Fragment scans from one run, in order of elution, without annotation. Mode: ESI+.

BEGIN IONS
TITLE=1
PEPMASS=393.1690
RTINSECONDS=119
123.116 10
131.046 12
148.073 14
149.023 12
164.099 7
179.030 9
211.137 8
219.059 11
225.932 8
231.069 7
233.077 6
239.053 10
245.024 8
246.878 6
253.061 12
260.107 8
264.050 9
265.062 9
274.153 7
275.152 13
289.942 9
290.983 8
297.175 6
311.160 11
317.129 5
321.131 12
326.044 6
341.126 6
366.973 9
375.987 5
389.418 10
391.122 5
391.188 6
393.171 100
END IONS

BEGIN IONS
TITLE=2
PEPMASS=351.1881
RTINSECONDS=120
118.025 6
126.986 5
136.073 6
142.120 100
143.124 7
157.109 6
162.051 8
166.082 7
173.081 5
175.987 6
183.103 5
183.915 5
192.075 6
210.894 7
215.074 8
222.096 6
224.068 7
240.952 8
247.052 13
247.122 10
249.144 7
259.110 8
263.099 8
277.086 9
287.072 8
290.020 9
305.056 9
307.099 8
321.210 5
331.138 5
334.154 7
347.096 6
349.039 6
349.142 5
349.185 17
351.188 59
END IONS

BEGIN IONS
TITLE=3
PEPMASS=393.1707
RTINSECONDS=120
95.047 5
124.076 5
134.975 5
150.021 5
154.079 7
163.026 5
182.112 7
185.891 11
209.006 4
212.974 6
230.009 4
233.105 7
236.069 4
261.128 4
269.028 5
270.923 4
288.933 5
296.156 6
310.118 5
313.087 9
317.105 5
322.981 6
328.165 4
331.927 5
335.050 4
340.822 5
366.085 10
391.193 4
393.176 100
END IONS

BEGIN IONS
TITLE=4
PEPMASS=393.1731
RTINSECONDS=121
116.069 5
121.085 5
130.047 5
132.099 8
140.039 8
141.065 8
156.111 10
161.134 8
200.921 9
203.100 6
210.071 13
214.142 5
218.096 9
219.852 5
234.085 10
236.124 7
242.105 8
243.935 8
245.057 7
256.032 10
261.130 19
278.117 10
309.185 6
330.003 8
369.060 8
374.667 9
375.172 6
381.972 7
388.294 6
391.149 9
393.173 100
END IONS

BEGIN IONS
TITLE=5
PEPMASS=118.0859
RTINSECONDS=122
82.028 6
118.084 100
END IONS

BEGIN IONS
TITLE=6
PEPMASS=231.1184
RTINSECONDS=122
85.063 17
86.095 8
102.052 8
130.045 13
155.174 7
171.099 5
183.043 7
190.113 9
194.121 8
197.129 6
199.046 10
209.005 8
214.098 7
229.154 6
231.121 100
END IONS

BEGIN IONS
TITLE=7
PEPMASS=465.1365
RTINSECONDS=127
89.057 9
116.059 12
123.956 8
133.082 8
136.074 11
175.001 9
180.101 11
184.073 8
197.111 9
198.118 10
204.110 9
213.155 9
246.081 9
249.022 9
279.124 9
283.109 8
305.101 10
305.157 13
314.804 12
327.143 12
338.826 14
343.076 10
350.128 9
371.174 9
381.182 11
382.782 10
382.936 8
383.070 9
421.157 10
426.887 11
441.833 10
449.210 9
450.145 8
463.024 12
463.220 11
465.134 100
END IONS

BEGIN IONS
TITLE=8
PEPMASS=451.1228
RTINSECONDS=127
101.057 7
111.040 9
129.103 7
147.077 8
147.110 7
150.095 9
162.043 9
167.062 7
173.072 10
174.000 8
217.134 7
227.117 6
230.088 13
230.115 8
234.083 9
234.131 12
274.117 6
289.022 11
313.156 9
321.091 11
332.188 8
337.160 8
348.182 9
349.186 12
349.284 7
350.960 7
364.027 7
369.078 6
371.084 8
384.084 9
393.873 8
394.197 6
405.088 12
426.228 8
448.210 8
451.117 100
END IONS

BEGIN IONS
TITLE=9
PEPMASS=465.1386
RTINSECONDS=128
83.048 6
120.076 6
141.084 5
152.014 8
165.079 7
177.048 6
180.065 6
207.057 5
208.138 6
235.111 5
240.132 5
261.046 7
265.106 6
268.016 7
279.188 5
285.182 6
302.077 7
303.130 8
304.162 6
305.152 9
309.117 5
325.144 6
328.113 5
333.127 5
338.952 5
357.992 8
372.154 9
379.170 7
385.145 7
402.161 7
421.115 5
425.230 10
463.027 8
463.218 5
463.261 7
465.136 100
END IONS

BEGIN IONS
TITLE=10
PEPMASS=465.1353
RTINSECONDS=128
99.986 7
102.055 7
107.084 10
133.013 9
133.086 9
137.091 8
181.128 8
187.065 5
229.026 6
232.094 7
234.158 8
236.020 5
242.127 6
243.087 6
283.108 11
287.062 6
287.131 7
297.076 7
303.089 6
305.169 10
342.910 7
345.163 7
347.187 8
349.907 6
362.101 6
379.133 7
389.407 8
392.111 10
419.048 6
419.179 8
420.129 7
422.158 7
447.137 8
462.103 5
463.060 6
465.141 100
END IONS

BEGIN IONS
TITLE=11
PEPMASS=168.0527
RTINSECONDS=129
84.959 5
108.030 4
110.958 4
114.971 4
117.039 5
120.035 3
122.970 3
125.023 3
126.042 2
126.950 3
126.970 5
139.050 15
140.047 3
142.938 4
143.992 5
146.036 2
148.057 8
151.093 2
155.043 3
160.988 3
163.022 3
163.060 3
168.053 100
END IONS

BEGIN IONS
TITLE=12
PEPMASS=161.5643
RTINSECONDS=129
91.019 8
93.046 12
100.988 14
104.028 20
113.036 13
116.988 5
117.039 40
119.002 5
124.986 8
125.095 5
126.043 51
127.047 9
135.044 8
139.052 100
145.016 18
148.055 39
150.055 9
152.059 7
END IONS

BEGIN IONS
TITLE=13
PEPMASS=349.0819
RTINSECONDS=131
116.962 4
135.065 6
158.987 4
159.034 7
160.989 16
161.033 4
173.088 5
175.006 5
175.024 5
176.981 5
177.042 15
178.997 7
181.032 4
182.944 4
188.997 5
189.035 4
192.002 4
195.056 8
201.017 4
205.016 15
207.050 6
207.105 5
213.073 4
221.066 4
222.017 6
222.940 5
226.083 4
249.034 26
252.116 5
265.015 4
276.140 5
291.062 6
293.064 28
326.020 5
330.120 4
349.080 100
END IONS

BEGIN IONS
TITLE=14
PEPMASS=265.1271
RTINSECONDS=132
86.104 6
89.056 6
92.054 7
99.111 6
103.073 20
117.033 7
120.080 100
120.979 6
121.077 7
123.116 7
131.064 8
132.095 7
136.974 8
145.015 6
147.071 9
147.087 7
161.063 16
168.054 8
187.103 8
191.082 6
220.975 9
223.057 8
228.037 9
232.097 8
246.106 7
248.093 6
249.088 5
END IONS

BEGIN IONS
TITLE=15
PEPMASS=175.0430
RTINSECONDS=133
77.001 2
89.007 4
99.080 2
114.975 3
115.005 2
116.965 3
117.035 2
117.065 2
124.028 6
126.043 6
133.029 8
134.027 4
135.048 4
137.037 5
142.034 2
146.040 36
147.043 5
152.036 3
154.028 3
155.049 17
159.031 2
170.891 2
175.043 100
END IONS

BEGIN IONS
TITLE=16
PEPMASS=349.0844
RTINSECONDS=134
87.096 4
120.045 3
132.091 4
135.115 4
142.930 3
159.034 11
177.044 10
185.080 5
195.048 3
199.034 3
202.106 3
203.027 3
203.055 5
205.014 3
207.056 4
209.963 3
211.121 3
212.101 3
219.035 3
221.068 23
221.141 4
224.093 4
233.064 11
247.086 9
263.055 4
266.064 6
271.098 5
285.086 4
291.076 11
298.026 4
305.096 3
322.183 4
333.093 4
341.121 7
347.176 8
349.085 100
END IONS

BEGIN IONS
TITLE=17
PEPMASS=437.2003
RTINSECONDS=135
109.004 5
139.085 5
145.021 6
151.095 5
153.028 5
155.062 5
189.043 6
199.037 6
210.025 6
227.099 4
227.210 5
230.821 5
233.100 6
234.129 5
240.035 4
249.060 6
257.078 5
279.073 4
285.068 4
300.152 4
305.158 18
306.160 7
328.708 4
329.178 5
333.148 4
336.152 5
376.773 5
386.084 8
393.202 4
394.973 5
409.143 6
417.210 6
422.165 5
435.034 6
435.173 9
437.198 100
END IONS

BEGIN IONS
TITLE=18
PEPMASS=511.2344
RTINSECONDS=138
88.047 4
133.086 6
195.057 4
221.074 5
239.085 6
249.112 4
283.110 5
312.193 5
349.184 13
349.221 5
350.177 5
351.189 6
387.151 5
394.087 4
443.005 5
454.072 4
455.151 4
460.493 4
509.097 5
509.164 100
511.240 56
END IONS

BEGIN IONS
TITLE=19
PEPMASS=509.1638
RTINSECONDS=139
129.094 5
155.090 5
167.067 6
170.910 6
174.091 5
188.989 5
199.101 4
209.027 4
213.118 5
240.094 5
246.971 5
248.052 7
253.053 5
283.107 7
287.147 4
291.291 5
297.995 4
308.103 6
315.065 5
333.035 7
349.184 12
355.108 5
359.184 5
394.208 6
402.128 4
408.181 4
426.233 5
445.110 5
456.082 6
461.191 5
481.073 5
488.030 5
491.063 4
506.148 5
506.234 6
509.165 100
END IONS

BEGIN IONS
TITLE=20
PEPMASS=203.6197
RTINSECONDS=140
80.061 10
84.079 100
85.082 11
91.052 86
92.057 4
110.095 9
116.068 45
117.070 17
118.073 5
127.120 6
142.082 6
173.125 9
181.122 9
END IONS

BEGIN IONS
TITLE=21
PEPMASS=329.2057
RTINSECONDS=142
89.058 88
90.062 7
133.084 100
134.087 9
177.111 43
178.115 7
221.137 8
239.148 7
283.174 7
327.200 94
329.205 5
END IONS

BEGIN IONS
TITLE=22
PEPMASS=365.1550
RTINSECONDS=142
305.156 13
363.161 100
365.159 12
END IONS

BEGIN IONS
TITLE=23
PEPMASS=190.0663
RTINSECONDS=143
100.991 2
117.040 5
126.042 5
139.052 13
145.018 3
148.055 4
152.058 4
161.063 34
162.069 2
168.053 7
177.043 2
190.066 100
END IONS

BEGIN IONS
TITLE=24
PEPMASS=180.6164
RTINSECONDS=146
84.078 12
91.053 100
97.969 6
109.049 6
110.095 13
116.924 5
123.076 5
128.123 4
132.087 5
134.029 6
135.085 5
138.956 4
155.112 6
157.967 4
161.062 9
173.122 14
END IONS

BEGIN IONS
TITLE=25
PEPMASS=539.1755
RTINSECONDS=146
87.035 2
110.090 3
155.023 2
166.073 3
172.865 3
180.100 3
189.087 3
195.054 2
212.995 2
216.119 2
232.104 2
269.122 2
305.070 2
335.102 2
342.135 2
355.078 3
355.923 3
372.180 2
375.185 3
394.145 3
406.234 5
419.216 9
420.239 4
427.144 2
434.702 3
449.090 3
452.134 2
464.922 2
505.212 2
507.251 2
521.283 2
536.668 2
537.184 7
537.235 4
537.284 3
539.172 100
END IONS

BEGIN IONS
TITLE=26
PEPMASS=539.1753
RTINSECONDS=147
83.049 6
89.061 3
101.059 4
127.037 3
137.056 4
163.069 3
167.021 3
189.071 3
193.070 4
204.083 4
223.890 4
239.085 3
241.048 3
243.124 3
247.176 4
251.059 3
255.047 3
276.026 5
356.182 3
377.168 4
392.666 3
407.083 3
419.221 12
437.239 4
451.537 3
480.685 3
486.030 3
497.517 3
502.132 3
517.038 3
524.245 3
536.265 3
536.868 7
537.199 7
537.250 5
539.174 100
END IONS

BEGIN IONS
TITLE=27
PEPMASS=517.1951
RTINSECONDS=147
120.070 8
130.058 9
144.153 8
155.115 9
179.021 7
186.920 7
200.090 9
204.092 8
207.054 10
214.049 8
221.008 10
229.133 8
241.092 11
255.134 14
257.125 8
267.153 7
273.121 8
284.155 14
300.152 8
305.148 12
310.193 7
316.178 9
330.196 10
342.101 9
350.189 8
387.183 10
391.187 8
391.240 8
395.187 7
437.234 100
438.238 19
439.233 13
449.743 8
501.221 8
512.277 8
515.211 8
END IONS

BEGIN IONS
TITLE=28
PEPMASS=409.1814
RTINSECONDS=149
84.079 4
85.083 2
87.043 1
88.036 1
116.066 1
123.015 1
143.083 1
164.073 1
167.069 1
169.865 1
190.084 1
194.049 1
202.990 1
205.088 2
233.072 3
246.150 3
247.149 3
263.174 1
264.176 3
276.052 1
278.100 1
308.146 1
310.182 1
319.143 2
321.102 1
336.172 1
348.151 1
360.014 1
368.128 1
390.215 1
392.150 1
406.238 2
407.150 2
407.192 8
407.235 19
409.183 100
END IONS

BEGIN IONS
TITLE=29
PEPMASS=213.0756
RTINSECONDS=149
89.031 7
89.062 9
113.033 6
114.955 6
116.957 5
121.102 7
125.093 5
130.942 6
132.955 4
133.019 5
138.033 4
144.990 5
145.895 5
146.041 7
147.038 9
150.987 4
160.041 17
160.981 8
162.991 6
167.066 6
169.047 8
178.121 7
178.989 5
182.057 14
188.011 6
191.018 10
191.063 20
204.007 6
204.068 6
205.015 45
206.019 8
207.008 5
207.053 6
208.866 5
209.052 5
213.077 100
END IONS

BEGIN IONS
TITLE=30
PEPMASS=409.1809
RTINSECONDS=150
349.181 7
407.189 67
407.234 4
409.182 100
END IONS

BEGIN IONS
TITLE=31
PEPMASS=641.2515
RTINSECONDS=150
89.058 21
133.084 27
156.010 9
177.110 11
271.030 16
371.227 100
372.230 16
END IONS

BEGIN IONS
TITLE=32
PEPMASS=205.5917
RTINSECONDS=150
84.079 7
85.082 4
91.052 10
100.989 6
110.094 4
116.068 8
117.038 5
117.071 6
126.043 12
139.050 34
143.001 4
145.015 36
148.055 6
161.063 96
163.028 9
181.036 7
181.120 17
183.077 100
189.042 20
196.080 5
END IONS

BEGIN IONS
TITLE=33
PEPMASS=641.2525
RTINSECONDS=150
89.058 17
133.085 20
156.010 11
177.111 10
271.031 11
371.226 100
372.230 17
END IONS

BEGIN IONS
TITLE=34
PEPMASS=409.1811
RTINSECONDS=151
349.182 12
407.188 100
409.184 21
END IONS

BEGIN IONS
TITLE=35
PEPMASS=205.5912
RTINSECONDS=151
84.078 10
85.082 6
91.053 12
116.068 9
139.051 19
142.999 4
145.015 36
148.051 9
161.063 86
162.067 7
163.028 31
163.058 5
181.116 10
183.076 100
189.041 24
END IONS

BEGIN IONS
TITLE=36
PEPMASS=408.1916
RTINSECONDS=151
84.079 3
349.182 54
350.186 12
406.230 7
408.191 100
END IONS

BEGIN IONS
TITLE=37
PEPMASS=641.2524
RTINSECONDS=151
89.058 20
133.084 23
156.010 16
177.111 13
271.030 13
371.226 100
372.230 15
END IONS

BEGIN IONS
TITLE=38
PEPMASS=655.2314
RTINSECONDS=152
89.057 16
103.038 18
131.069 4
133.085 14
147.063 5
156.010 22
177.112 8
271.031 35
273.027 4
385.206 100
386.209 18
387.214 4
END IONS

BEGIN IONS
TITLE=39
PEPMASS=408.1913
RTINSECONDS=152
349.182 61
350.187 7
406.231 4
408.191 100
END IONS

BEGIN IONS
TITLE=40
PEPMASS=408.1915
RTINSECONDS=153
84.079 4
349.182 51
350.186 10
406.234 5
408.191 100
END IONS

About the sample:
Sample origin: Homo sapiens
MS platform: maXis impact HD
Sample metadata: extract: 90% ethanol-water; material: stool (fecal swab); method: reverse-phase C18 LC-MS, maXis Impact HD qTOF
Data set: American Gut Phase 1 - Metabolomics
Repository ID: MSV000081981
